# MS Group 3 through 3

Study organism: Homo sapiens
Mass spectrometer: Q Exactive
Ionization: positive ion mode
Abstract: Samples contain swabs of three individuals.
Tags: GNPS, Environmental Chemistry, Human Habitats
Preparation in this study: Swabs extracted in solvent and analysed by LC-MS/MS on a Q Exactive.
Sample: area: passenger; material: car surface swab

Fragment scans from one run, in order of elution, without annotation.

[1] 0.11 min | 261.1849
MZ  norm. int. %
80.9535  4
116.0540  5
145.0665  5
149.0253  48
195.7967  5
205.1245  8
261.1850  100

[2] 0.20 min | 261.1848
MZ  norm. int. %
147.1350  5
149.0253  56
150.0305  4
205.1241  7
261.1848  100

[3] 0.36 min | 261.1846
MZ  norm. int. %
76.0748  5
87.0453  5
116.0535  5
149.0233  55
149.8419  5
197.1378  5
205.1242  8
261.1844  100

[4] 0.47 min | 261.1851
MZ  norm. int. %
85.8892  4
87.0451  9
116.0534  5
149.0253  64
261.1844  100

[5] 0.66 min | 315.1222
MZ  norm. int. %
105.0351  20
149.0597  100
150.0651  10

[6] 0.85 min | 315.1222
MZ  norm. int. %
105.0351  18
149.0597  100
150.0633  11

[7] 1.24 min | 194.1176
MZ  norm. int. %
89.0612  10
107.0508  4
109.9602  2
133.0876  2
135.0459  47
135.0822  2
136.0494  5
138.0681  15
141.9721  2
142.9802  2
149.9633  2
170.9756  4
194.1206  100

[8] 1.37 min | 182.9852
MZ  norm. int. %
90.9483  7
93.0713  3
95.0496  7
95.0860  4
97.0653  3
113.9639  100
114.9674  3
117.9814  6
123.0442  8
123.0807  6
125.0599  9
131.9743  48
137.0962  4
141.9586  21
153.0546  3
159.9691  26
165.0909  5

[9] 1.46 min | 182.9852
MZ  norm. int. %
90.9482  6
93.0711  3
95.0496  9
95.0860  4
97.0654  4
99.0454  3
113.9640  100
117.9799  5
123.0443  11
123.0806  7
125.0600  8
131.9743  47
137.0978  5
141.9588  19
153.0546  4
155.0704  4
155.9765  3
159.9692  28
165.0910  8

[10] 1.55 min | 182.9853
MZ  norm. int. %
90.9482  8
93.0704  4
95.0495  10
95.0862  4
97.0662  3
99.0455  4
113.9639  100
117.9814  5
123.0443  10
123.0807  6
125.0599  9
131.9742  49
137.0962  4
141.9585  23
153.0567  4
155.0707  4
159.9691  29
165.0909  8

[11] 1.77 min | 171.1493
MZ  norm. int. %
83.0871  17
88.9541  5
89.0725  73
89.9415  13
97.1022  5
100.1132  4
107.0873  6
107.9523  12
111.0458  8
122.0211  9
125.0979  5
125.9630  18
130.9683  37
139.0409  5
148.0197  4
148.9793  98
149.9425  5
149.9804  3
150.0164  19
171.1519  100

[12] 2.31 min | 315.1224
MZ  norm. int. %
105.0351  18
149.0597  100
150.0632  12

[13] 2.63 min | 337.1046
MZ  norm. int. %
149.0728  10
337.1044  100

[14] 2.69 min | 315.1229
MZ  norm. int. %
105.0351  22
149.0597  100
150.0632  13

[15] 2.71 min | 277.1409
MZ  norm. int. %
80.9489  13
90.9775  5
96.0702  5
99.0444  5
105.0713  6
121.0665  5
149.0233  84
213.9258  30
231.9346  6
253.0013  5
277.1408  100

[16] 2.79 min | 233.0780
MZ  norm. int. %
84.9606  2
88.0228  4
99.9874  22
117.9991  14
118.0875  2
120.8346  2
136.0098  3
206.9804  6
211.9862  4
229.9982  2
233.0774  100

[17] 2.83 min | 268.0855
MZ  norm. int. %
99.0455  5
105.0349  8
109.0657  3
123.0816  3
125.0606  4
171.0344  5
189.0453  4
209.1190  3
227.0627  45
228.2341  4
245.0471  5
245.0697  100
246.0765  11
263.0801  49
264.0870  9

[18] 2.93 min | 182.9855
MZ  norm. int. %
81.0713  3
84.9602  5
90.9492  6
93.0713  4
95.0507  9
95.0861  5
97.0662  5
97.9705  3
99.0457  4
113.9640  100
117.9815  3
123.0443  11
123.0808  7
125.0614  9
131.9743  51
137.0962  5
141.9605  21
155.1091  3
155.9770  5
159.9714  28
165.0934  8

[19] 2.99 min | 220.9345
MZ  norm. int. %
90.9771  100
91.0555  5
105.0712  3
119.0496  23
157.0184  4
163.0411  13
163.0772  11
174.9870  5
175.0302  16
175.1131  3
178.1227  31
181.0737  4
198.0037  4
198.0208  4
198.9798  3

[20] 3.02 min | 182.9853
MZ  norm. int. %
81.0712  4
84.9603  5
90.9492  8
95.0496  8
95.0862  5
97.0664  4
97.9704  3
99.0455  3
113.9640  100
114.9669  3
117.9801  5
123.0443  9
123.0822  6
125.0615  9
131.9743  47
137.0978  4
140.0487  3
141.9587  19
155.9765  4
159.9692  28
165.0908  6

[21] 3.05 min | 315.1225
MZ  norm. int. %
105.0351  13
149.0597  100
150.0633  15

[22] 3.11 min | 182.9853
MZ  norm. int. %
84.9612  6
90.9492  7
93.0713  3
95.0496  9
95.0871  4
97.0663  4
99.0455  4
113.9640  100
117.9816  4
119.0872  3
123.0443  12
123.0808  8
125.0598  9
131.9743  46
137.0979  5
141.9586  20
155.0725  4
155.9771  3
159.9692  26
165.0936  8

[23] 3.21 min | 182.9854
MZ  norm. int. %
81.0714  3
84.9602  6
90.9482  7
93.0712  4
95.0496  9
95.0860  6
99.0454  4
109.1027  3
113.9640  100
114.9679  4
117.9811  5
119.0873  4
123.0443  11
123.0806  6
125.0599  10
131.9744  50
137.0981  5
141.9586  22
155.0724  4
155.9770  3
159.9691  28
165.0912  8

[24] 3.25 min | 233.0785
MZ  norm. int. %
84.9611  8
88.0228  11
99.9874  39
117.9980  41
136.0092  7
188.9707  7
189.0446  8
206.9813  10
210.9527  6
233.0780  100

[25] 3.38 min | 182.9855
MZ  norm. int. %
81.0713  4
84.9612  5
90.9492  7
93.0714  5
95.0498  8
95.0870  6
97.0662  4
113.9640  100
114.9676  4
117.9804  5
123.0443  10
123.0807  7
125.0599  11
131.9743  46
137.0962  5
140.0482  3
141.9586  21
155.0722  4
155.9770  4
159.9692  27
165.0909  7

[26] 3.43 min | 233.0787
MZ  norm. int. %
88.0225  6
92.0565  4
99.9885  39
117.9993  34
128.9898  5
136.0096  5
175.0603  4
188.9691  5
191.1467  4
206.9808  9
210.9521  5
233.0784  100

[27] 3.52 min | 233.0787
MZ  norm. int. %
82.0380  4
84.9611  6
88.0227  17
99.9877  35
109.0403  5
117.9979  44
118.0875  6
136.0096  6
188.9706  11
206.9811  11
233.0781  100

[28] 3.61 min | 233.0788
MZ  norm. int. %
84.9609  9
88.0227  18
99.9874  40
113.9662  5
117.9977  39
136.0093  8
146.0698  5
183.9214  5
188.9693  6
189.0455  9
206.9814  23
230.0007  5
233.0782  100

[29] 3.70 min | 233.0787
MZ  norm. int. %
82.0414  5
84.9605  5
88.0227  9
92.9892  5
99.9874  52
117.9979  35
118.0871  6
131.9350  5
188.1123  5
188.9707  9
206.9821  23
229.9974  7
233.0781  100

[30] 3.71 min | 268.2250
MZ  norm. int. %
81.0716  74
93.0723  66
95.0873  100
153.1057  67
209.1196  95
242.2121  79
